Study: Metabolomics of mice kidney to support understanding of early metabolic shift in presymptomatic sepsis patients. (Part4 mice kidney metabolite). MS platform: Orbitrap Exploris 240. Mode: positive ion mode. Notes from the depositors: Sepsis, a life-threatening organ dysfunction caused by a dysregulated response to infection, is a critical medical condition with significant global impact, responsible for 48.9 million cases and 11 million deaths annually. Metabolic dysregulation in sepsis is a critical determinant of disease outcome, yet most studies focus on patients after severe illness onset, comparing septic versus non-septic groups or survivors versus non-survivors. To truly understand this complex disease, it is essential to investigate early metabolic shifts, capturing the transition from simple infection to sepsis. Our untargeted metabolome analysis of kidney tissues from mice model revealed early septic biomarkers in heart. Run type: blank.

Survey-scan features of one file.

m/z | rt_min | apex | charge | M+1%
69.070 | 7.06 | 9.8e4 | - | -
221.138 | 7.06 | 9.4e4 | - | -
325.222 | 7.06 | 9.3e4 | - | -
111.117 | 7.06 | 9.1e4 | - | -
342.249 | 7.06 | 9.0e4 | - | -
243.122 | 7.06 | 5.8e4 | - | -
453.344 | 7.07 | 4.4e5 | - | -
144.102 | 7.07 | 5.5e4 | - | -
163.112 | 7.07 | 4.9e4 | - | -
83.049 | 7.07 | 4.5e4 | - | -
339.228 | 7.08 | 2.0e5 | - | -
123.080 | 7.08 | 1.6e5 | - | -
774.052 | 7.08 | 9.3e4 | - | -
856.116 | 7.08 | 7.6e4 | 3 | 220
267.925 | 7.08 | 5.4e4 | - | -
846.167 | 7.09 | 4.3e5 | - | -
768.970 | 7.09 | 3.9e5 | - | -
769.426 | 7.09 | 3.8e5 | - | -
769.517 | 7.09 | 2.9e5 | - | -
845.765 | 7.09 | 2.8e5 | 2 | 158
846.367 | 7.09 | 2.4e5 | - | -
705.141 | 7.09 | 2.3e5 | 3 | 76
705.308 | 7.09 | 2.3e5 | - | -
939.962 | 7.09 | 2.2e5 | - | -
939.850 | 7.09 | 2.0e5 | - | -
769.607 | 7.09 | 1.9e5 | - | -
845.669 | 7.09 | 1.9e5 | 1 | 56
705.391 | 7.09 | 1.8e5 | - | -
768.880 | 7.09 | 1.8e5 | - | -
827.938 | 7.09 | 1.6e5 | - | -
566.428 | 7.09 | 1.5e5 | - | -
846.566 | 7.09 | 1.3e5 | - | -
848.262 | 7.09 | 1.1e5 | - | -
279.159 | 7.09 | 6.3e4 | - | -
168.919 | 7.09 | 6.0e4 | - | -
245.138 | 7.10 | 2.9e5 | - | -
939.740 | 7.10 | 2.2e5 | 3 | 113
285.131 | 7.10 | 1.7e5 | - | -
207.099 | 7.10 | 1.7e5 | - | -
851.261 | 7.10 | 6.7e4 | - | -
485.811 | 7.10 | 6.5e4 | - | -
159.982 | 7.10 | 6.1e4 | - | -
283.152 | 7.10 | 5.6e4 | - | -
343.136 | 7.11 | 2.3e5 | - | -
311.110 | 7.11 | 1.2e5 | - | -
229.107 | 7.11 | 1.1e5 | - | -
419.316 | 7.11 | 6.1e4 | - | -
306.155 | 7.12 | 2.6e5 | - | -
184.133 | 7.12 | 2.4e5 | - | -
386.275 | 7.12 | 1.2e5 | - | -
301.162 | 7.14 | 3.7e5 | - | -
277.141 | 7.14 | 3.2e5 | - | -
269.136 | 7.14 | 2.9e5 | - | -
246.170 | 7.14 | 1.2e5 | - | -
217.068 | 7.14 | 9.3e4 | - | -
255.232 | 7.14 | 7.6e4 | - | -
229.143 | 7.15 | 4.6e5 | - | -
128.107 | 7.15 | 2.3e5 | - | -
245.100 | 7.15 | 1.5e5 | - | -
380.191 | 7.15 | 1.3e5 | - | -
146.081 | 7.15 | 1.1e5 | - | -
86.096 | 7.15 | 9.7e4 | - | -
85.065 | 7.15 | 9.3e4 | - | -
205.988 | 7.15 | 9.3e4 | - | -
240.158 | 7.15 | 8.8e4 | - | -
288.922 | 7.15 | 7.7e4 | - | -
88.039 | 7.15 | 6.5e4 | - | -
241.141 | 7.16 | 4.0e5 | - | -
169.122 | 7.16 | 3.3e5 | - | -
186.149 | 7.16 | 2.6e5 | - | -
141.102 | 7.16 | 1.2e5 | - | -
97.065 | 7.16 | 1.1e5 | - | -
430.301 | 7.16 | 1.0e5 | - | -
90.091 | 7.16 | 9.8e4 | - | -
131.961 | 7.16 | 7.9e4 | - | -
107.085 | 7.17 | 4.1e5 | - | -
163.075 | 7.17 | 2.4e5 | - | -
168.138 | 7.17 | 1.9e5 | - | -
283.263 | 7.17 | 8.7e4 | - | -
190.077 | 7.17 | 7.7e4 | - | -
830.358 | 7.18 | 3.0e5 | - | -
830.557 | 7.18 | 2.7e5 | - | -
191.104 | 7.18 | 2.1e5 | - | -
304.176 | 7.18 | 1.3e5 | - | -
196.170 | 7.18 | 1.3e5 | - | -
113.096 | 7.18 | 1.2e5 | - | -
185.165 | 7.18 | 1.2e5 | - | -
197.117 | 7.19 | 1.6e5 | - | -
321.131 | 7.19 | 1.3e5 | - | -
199.133 | 7.19 | 9.1e4 | - | -
643.407 | 7.20 | 4.8e5 | - | -
99.080 | 7.20 | 1.1e5 | - | -
117.091 | 7.21 | 2.8e5 | - | -
207.159 | 7.21 | 2.5e5 | - | -
215.128 | 7.21 | 1.5e5 | - | -
172.152 | 7.21 | 1.1e5 | - | -
233.115 | 7.22 | 4.6e5 | - | -
273.167 | 7.22 | 4.5e5 | - | -
665.420 | 7.22 | 4.2e5 | - | -
145.101 | 7.22 | 2.2e5 | - | -
